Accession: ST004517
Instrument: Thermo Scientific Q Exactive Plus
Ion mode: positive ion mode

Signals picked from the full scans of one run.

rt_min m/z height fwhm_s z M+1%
0.67 84.0808 3.3e6 3 - -
0.67 129.0198 3.2e6 4 1 8
0.67 152.0359 3.2e6 4 1 7
0.67 239.9663 3.0e6 4 1 14
0.67 169.0456 2.9e6 4 1 12
0.67 146.0297 2.7e6 4 1 15
0.67 95.0437 2.5e6 4 - -
0.67 91.0274 2.4e6 4 - -
0.67 216.9504 2.2e6 4 1 12
0.67 83.0388 2.2e6 4 - -
0.67 103.1228 2.1e6 4 - -
0.67 265.0153 1.9e6 3 1 27
0.67 102.9701 1.9e6 4 - -
0.67 86.9927 1.8e6 4 1 10
0.67 98.5119 1.8e6 4 - -
0.67 223.9887 1.7e6 3 1 23
0.67 92.5410 1.7e6 4 - -
0.67 97.9912 1.7e6 4 - -
0.67 94.5453 1.6e6 5 - -
0.67 92.0426 1.4e6 4 - -
0.67 198.9396 1.2e6 4 - -
0.67 94.5466 1.2e6 4 - -
0.67 156.5925 1.0e6 4 - -
0.67 101.0250 9.9e5 4 - -
0.67 103.0502 9.9e5 4 - -
0.67 162.0072 9.1e5 4 - -
0.67 158.1651 8.0e5 5 - -
0.67 88.9525 7.4e5 4 - -
0.67 92.5221 7.3e5 4 - -
0.67 124.0410 6.7e5 4 - -
0.67 136.0079 6.6e5 4 - -
0.67 118.0347 6.4e5 4 - -
0.67 92.0439 6.1e5 4 - -
0.67 141.0507 5.7e5 4 - -
0.67 218.9834 5.7e5 3 - -
0.67 129.9790 5.4e5 4 - -
0.67 200.9726 5.3e5 3 - -
0.67 283.0260 5.2e5 5 - -
0.68 117.5758 1.9e6 4 - -
0.68 131.0813 9.2e5 4 - -
0.68 159.5921 7.8e5 4 - -
0.68 145.1698 6.1e5 5 - -
0.69 138.5812 4.2e6 3 - -
0.69 213.0979 3.7e6 4 - -
0.69 101.5628 3.1e6 4 - -
0.69 261.1555 2.9e6 4 - -
0.69 195.6025 2.6e6 3 2 18
0.69 234.1446 2.4e6 4 - -
0.69 232.1402 2.2e6 4 - -
0.69 124.5837 2.2e6 3 - -
0.69 248.1602 2.1e6 4 - -
0.69 102.5706 2.0e6 4 - -
0.69 270.1193 2.0e6 4 - -
0.69 115.5784 1.9e6 3 - -
0.69 182.0972 1.9e6 4 - -
0.69 160.0841 1.7e6 4 - -
0.69 84.0444 1.4e6 3 - -
0.69 167.0919 1.3e6 3 - -
0.69 202.1183 1.2e6 3 - -
0.69 188.5947 1.2e6 3 - -
0.69 275.1709 1.1e6 3 - -
0.69 161.1283 1.1e6 4 - -
0.69 244.1289 1.0e6 4 - -
0.69 107.0526 9.8e5 5 - -
0.69 185.0919 9.4e5 3 - -
0.69 146.0810 9.0e5 4 - -
0.69 116.5737 8.9e5 3 - -
0.69 108.5706 8.8e5 4 - -
0.69 251.1598 8.6e5 4 - -
0.69 173.0920 8.1e5 3 - -
0.69 225.1210 7.7e5 3 - -
0.69 153.0945 7.5e5 3 - -
0.69 114.0604 7.2e5 3 - -
0.69 297.0936 7.2e5 3 - -
0.69 209.0918 5.8e5 4 - -
0.69 318.1767 5.5e5 4 - -
0.69 258.1447 5.4e5 4 - -
0.69 138.0891 5.2e5 2 - -
0.70 85.0842 4.0e6 3 - -
0.70 309.1652 3.6e6 3 - -
0.70 215.0875 3.3e6 3 - -
0.70 131.5733 3.3e6 4 - -
0.70 231.0650 3.3e6 3 - -
0.70 133.0970 2.8e6 3 - -
0.70 163.1075 2.6e6 3 - -
0.70 243.1086 2.5e6 3 - -
0.70 116.0704 2.5e6 4 - -
0.70 148.1097 2.2e6 3 - -
0.70 257.1241 1.9e6 3 - -
0.70 134.0579 1.8e6 3 - -
0.70 285.1189 1.5e6 4 - -
0.70 471.2175 1.3e6 3 - -
0.70 189.1049 1.2e6 3 - -
0.70 298.1870 1.1e6 5 - -
0.70 227.1137 1.0e6 4 - -
0.70 284.1349 9.0e5 3 - -
0.70 122.5863 8.2e5 3 - -
0.70 143.5789 6.5e5 3 - -
0.70 121.0682 6.2e5 3 - -
0.70 95.0602 6.1e5 4 - -
0.70 115.0864 6.1e5 3 - -
0.70 203.1025 6.0e5 4 - -
0.70 112.0867 5.7e5 5 - -
0.70 333.1763 5.1e5 3 - -
0.72 185.0685 4.5e6 4 - -
0.72 176.1163 2.3e6 4 - -
0.72 170.0923 2.3e6 5 1 7
0.72 319.1609 1.7e6 5 - -
0.72 271.1033 9.6e5 3 - -
0.72 157.0739 8.6e5 3 - -
0.72 158.0922 8.2e5 3 - -
0.73 223.0245 3.5e6 4 - -
0.73 194.0325 3.3e6 4 - -
0.73 200.0404 3.1e6 3 - -
0.73 275.0378 2.3e6 2 - -
0.73 212.8421 2.2e6 2 - -
0.73 291.0117 1.6e6 3 - -
0.73 205.1546 1.4e6 5 - -
0.73 205.1182 1.0e6 2 - -
0.73 202.0684 8.1e5 3 - -
0.73 130.0972 7.9e5 3 - -
0.73 209.0486 6.1e5 3 - -
0.74 478.8349 4.3e6 3 - -
0.74 310.9125 3.9e6 3 - -
0.74 158.9640 3.9e6 3 - -
0.74 276.8712 3.9e6 3 - -
0.74 206.8858 3.7e6 3 - -
0.74 251.0306 3.6e6 3 - -
0.74 84.9113 3.4e6 3 - -
0.74 260.8974 3.2e6 3 - -
0.74 303.0439 2.0e6 3 - -
0.74 244.9235 1.5e6 3 - -
0.74 231.9884 1.5e6 3 - -
0.74 241.0310 1.5e6 2 - -
0.74 86.9087 1.4e6 3 - -
0.74 218.0425 1.4e6 3 - -
0.74 319.0178 1.3e6 3 - -
0.74 179.0901 6.3e5 3 - -
0.74 237.0548 6.2e5 3 - -
0.75 150.0138 3.5e6 2 - -
0.75 163.0713 6.5e5 3 - -
0.75 193.0818 5.8e5 2 - -
0.77 133.0606 3.9e6 6 - -
0.77 222.9882 3.0e6 2 - -
0.77 114.8928 2.7e6 2 - -
0.77 191.0402 2.2e6 2 - -
0.77 155.0427 2.2e6 2 - -
0.77 185.9598 2.2e6 4 - -
0.77 209.9565 2.1e6 3 - -
0.77 156.0267 1.7e6 2 - -
0.77 171.0166 1.4e6 2 - -
0.77 88.0393 1.4e6 11 - -
0.77 149.9928 1.3e6 4 - -
0.77 165.9668 1.3e6 3 - -
0.77 567.0588 1.2e6 7 1 23
0.77 551.0851 1.2e6 2 - -
0.77 116.0342 6.8e5 2 - -
0.77 221.0768 6.6e5 7 - -
0.78 207.9982 2.6e6 2 - -
0.78 206.1247 2.4e6 2 - -
0.78 133.9880 2.4e6 2 - -
0.78 170.0423 2.4e6 3 - -
0.78 246.1811 1.8e6 4 - -
0.78 223.9721 1.3e6 2 - -
0.78 352.1460 1.2e6 2 - -
0.78 98.0115 1.2e6 2 - -
0.78 186.0163 1.1e6 3 - -
0.78 195.9771 1.1e6 2 - -
0.78 142.0474 1.0e6 3 - -
0.78 235.1512 9.2e5 4 - -
0.78 215.1251 9.1e5 3 - -
0.78 192.0241 9.0e5 2 - -
0.78 214.0586 8.7e5 4 - -
0.78 85.0280 5.3e5 2 - -
0.78 450.3320 5.0e5 7 - -
0.79 791.1814 3.2e6 3 1 26
0.79 433.0922 3.2e6 4 1 16
0.79 781.1528 2.8e6 3 1 23
0.79 167.0735 2.6e6 3 - -
0.79 166.0531 2.2e6 3 - -
0.79 775.2077 2.0e6 3 1 26
0.79 207.0909 2.0e6 3 - -
0.79 765.1789 1.5e6 3 - -
0.79 505.1740 1.5e6 3 - -
0.79 807.1559 1.4e6 3 - -
0.79 797.1266 1.1e6 3 - -
0.79 1123.2696 9.8e5 3 - -
0.79 506.0931 8.8e5 3 - -
0.79 201.0277 8.2e5 4 - -
0.79 198.0847 7.9e5 3 - -
0.79 533.1549 7.3e5 3 - -
0.79 875.1419 6.4e5 3 - -
0.79 1125.2672 6.3e5 3 - -
0.79 506.1451 5.9e5 3 - -
0.79 859.1689 5.9e5 3 - -
0.79 1139.2437 5.8e5 3 - -
0.79 539.2161 5.6e5 3 - -
0.79 508.1030 5.0e5 3 - -
0.80 97.0283 3.8e6 5 - -
0.80 685.2383 3.5e6 3 - -
0.80 235.0923 3.4e6 7 - -
0.80 145.0493 3.1e6 7 - -
0.80 102.0548 2.7e6 9 - -
0.80 176.1028 2.6e6 4 - -
0.80 219.0265 2.4e6 4 - -
0.80 159.0763 2.0e6 7 - -
0.80 163.0598 1.9e6 4 - -
0.80 262.1032 1.8e6 7 - -
0.80 160.0966 1.7e6 3 - -
0.80 234.1083 1.5e6 7 - -
0.80 207.0974 1.4e6 7 - -
0.80 1049.3363 1.3e6 3 - -
0.80 475.1759 1.3e6 3 - -
0.80 203.5633 1.1e6 4 - -
0.80 170.0324 1.1e6 2 - -
0.80 175.0712 1.0e6 3 - -
0.80 354.1079 9.8e5 3 - -
0.80 204.0977 8.3e5 8 - -
0.80 198.0968 8.0e5 3 - -
0.80 310.1129 7.4e5 4 - -
0.80 248.1241 7.0e5 7 - -
0.80 667.2279 6.8e5 5 - -
0.80 489.1918 6.8e5 4 - -
0.80 468.1374 6.6e5 5 - -
0.80 109.0282 6.3e5 7 - -
0.80 522.2019 5.6e5 3 - -
0.80 121.0687 5.6e5 6 - -
0.80 180.0864 5.4e5 4 - -
0.80 217.0318 5.4e5 4 - -
0.80 717.1680 5.0e5 3 - -
0.80 233.0057 4.9e5 4 - -
0.82 315.0795 4.3e6 4 1 13
0.82 173.0419 3.9e6 2 - -
0.82 260.0528 2.7e6 2 - -
0.82 527.1572 2.2e6 5 - -
0.82 543.1311 1.8e6 4 - -
0.82 391.0268 1.7e6 6 - -
0.82 375.0530 9.9e5 4 - -
0.82 217.0818 9.6e5 7 - -
0.82 689.2091 8.3e5 4 - -
0.82 370.0977 6.8e5 7 - -
0.82 133.0736 5.2e5 5 - -
0.83 277.0892 3.6e6 2 - -
0.83 204.0865 3.4e6 6 - -
0.83 293.0629 2.9e6 3 - -
0.83 281.1453 2.4e6 3 - -
0.83 222.0970 1.8e6 3 - -
0.83 525.1206 1.2e6 4 - -
0.83 509.1468 8.9e5 4 - -
0.83 186.0759 8.8e5 6 - -
0.83 101.0820 7.9e5 5 - -
0.83 144.0654 5.6e5 6 - -
0.83 564.2242 5.3e5 4 - -
0.84 384.1607 4.2e6 3 - -
0.84 342.1391 4.0e6 8 - -
0.84 127.0388 1.9e6 10 - -
0.84 546.2131 1.7e6 3 - -
0.84 443.1964 6.8e5 5 - -
0.85 244.1291 4.4e6 3 1 7
0.85 244.0926 4.4e6 4 - -
0.85 253.1293 4.2e6 3 - -
0.85 141.0657 4.2e6 3 - -
0.85 131.1178 4.1e6 4 - -
0.85 213.1231 3.9e6 2 1 9
0.85 153.0405 3.8e6 2 - -
0.85 227.1025 3.7e6 2 - -
0.85 246.1810 3.6e6 3 - -
0.85 219.0975 3.5e6 4 - -
0.85 245.1130 3.5e6 2 - -
0.85 191.1024 3.4e6 4 - -
0.85 277.1028 3.3e6 4 1 13
0.85 249.1079 3.2e6 4 1 10
0.85 161.0920 3.1e6 4 - -
0.85 104.0705 2.8e6 4 - -
0.85 221.1130 2.7e6 4 - -
0.85 287.2439 2.7e6 2 - -
0.85 169.0355 2.7e6 4 - -
0.85 177.0868 2.6e6 4 - -
0.85 255.1449 2.6e6 3 1 14
0.85 189.1231 2.5e6 8 1 8
0.85 269.0878 2.3e6 2 - -
0.85 158.1651 2.3e6 2 - -
0.85 212.1392 2.2e6 3 - -
0.85 201.0867 2.2e6 4 - -
0.85 119.0490 2.1e6 3 - -
0.85 434.2239 2.0e6 4 - -
0.85 276.1188 2.0e6 7 - -
0.85 159.1491 1.9e6 3 - -
0.85 268.1038 1.8e6 2 - -
0.85 246.1447 1.7e6 3 - -
0.85 506.1860 1.6e6 2 - -
0.85 245.2333 1.6e6 2 - -
0.85 306.1292 1.4e6 2 - -
0.85 91.0541 1.3e6 3 - -
0.85 334.1243 1.3e6 2 - -
0.85 245.0767 1.3e6 3 - -
0.85 226.1185 1.2e6 3 - -
0.85 175.5948 1.2e6 2 - -
0.85 364.1345 1.2e6 3 - -
0.85 263.0870 1.1e6 4 - -
0.85 136.5893 1.1e6 2 - -
0.85 122.5862 1.1e6 2 - -
0.85 134.0809 1.1e6 7 - -
0.85 232.1402 1.1e6 2 - -
0.85 289.0914 1.1e6 7 - -
0.85 287.1459 1.1e6 2 - -
0.85 118.0816 1.0e6 11 - -
0.85 123.0551 9.6e5 3 - -
0.85 269.1605 9.1e5 2 - -
0.85 276.1552 9.0e5 4 - -
0.85 154.0974 8.7e5 2 - -
0.85 113.5867 8.6e5 2 - -
0.85 229.1295 8.5e5 5 - -
0.85 171.0763 8.5e5 4 - -
0.85 319.1245 8.5e5 4 - -
0.85 83.0493 8.2e5 4 - -
0.85 95.0490 8.1e5 3 - -
0.85 129.0656 8.0e5 4 - -
0.85 199.6051 7.9e5 2 - -
0.85 290.1454 7.8e5 5 - -
0.85 260.1602 7.6e5 2 - -
0.85 208.6104 7.6e5 3 - -
0.85 434.1884 7.1e5 2 - -
0.85 292.1136 6.8e5 5 - -
0.85 259.0924 6.8e5 3 - -
0.85 158.1174 6.6e5 2 - -
0.85 378.1504 6.6e5 2 - -
0.85 301.1504 6.5e5 5 - -
0.85 174.0760 6.5e5 4 - -
0.85 162.0760 6.5e5 8 - -
0.85 111.0439 6.3e5 5 - -
0.85 204.0631 5.9e5 3 - -
0.85 204.1229 5.9e5 2 - -
0.85 166.0722 5.9e5 6 - -
0.85 213.0867 5.8e5 3 - -
0.85 282.0639 5.7e5 3 - -
0.85 212.1027 5.7e5 3 - -
0.85 250.1282 5.6e5 4 - -
0.85 128.1068 5.5e5 9 - -
0.85 260.1967 5.5e5 2 - -
0.85 320.1084 5.4e5 3 - -
0.85 320.1446 5.3e5 7 - -
0.85 192.0323 5.0e5 2 - -
0.85 271.0809 5.0e5 8 - -
0.85 391.1453 4.9e5 5 - -
0.87 123.0439 4.4e6 3 - -
0.87 492.1736 2.6e6 3 1 22
0.87 233.1494 2.5e6 3 - -
0.87 104.0527 2.4e6 3 - -
0.87 147.0439 2.2e6 3 - -
0.87 136.0616 1.8e6 5 - -
0.87 118.0904 7.8e5 10 - -
0.87 347.1557 5.7e5 5 - -
0.87 336.1397 5.5e5 3 - -
0.87 474.1628 5.5e5 3 - -
0.87 121.0646 5.5e5 5 - -
0.87 206.1211 5.0e5 5 - -
0.88 140.0341 6.8e5 7 - -
0.88 190.0707 4.9e5 4 - -
0.89 118.0897 5.3e5 11 - -
0.90 232.1290 1.7e6 6 - -
0.90 261.1442 1.5e6 6 - -
0.90 241.1544 1.2e6 6 - -
0.90 111.0915 5.8e5 5 - -
0.92 124.0392 3.3e6 7 1 6
0.92 229.1181 2.5e6 5 1 11
0.92 173.0782 1.5e6 4 - -
0.92 129.1020 9.1e5 5 - -
0.92 151.0963 8.8e5 8 - -
0.92 189.0521 6.3e5 5 - -
0.93 203.1389 2.0e6 8 1 11
0.93 456.2065 2.0e6 5 1 24
0.93 334.1603 8.7e5 10 - -
0.93 361.1706 7.3e5 8 - -
0.93 265.0850 6.5e5 6 - -
0.93 329.1814 5.6e5 8 - -
0.93 311.1233 5.4e5 8 - -
0.94 127.0500 1.3e6 8 - -
0.94 304.1500 1.1e6 8 1 14
0.94 314.1929 8.6e5 7 - -
0.94 290.1342 7.9e5 6 1 14
0.94 302.1706 5.1e5 7 - -
0.96 279.1335 3.2e6 9 1 16
0.96 297.1077 3.0e6 6 1 16
0.96 348.1759 5.9e5 8 1 21
0.97 114.0912 3.3e6 37 - -
0.98 217.1545 4.3e6 9 1 10
0.98 217.1045 8.9e5 7 - -
1.15 98.5119 1.3e6 18 - -
1.20 172.9769 1.2e6 17 1 5
1.20 277.1028 6.9e5 6 1 10
1.21 101.0596 4.1e6 5 1 6
1.23 128.9506 7.8e5 11 - -
1.23 182.9850 5.6e5 21 - -
1.25 131.1177 1.6e6 5 - -
1.25 141.9585 9.6e5 22 - -
1.25 121.0316 6.8e5 26 - -
1.25 184.9854 5.2e5 7 - -
1.26 255.1449 2.5e6 3 - -
1.26 303.1408 7.5e5 6 - -
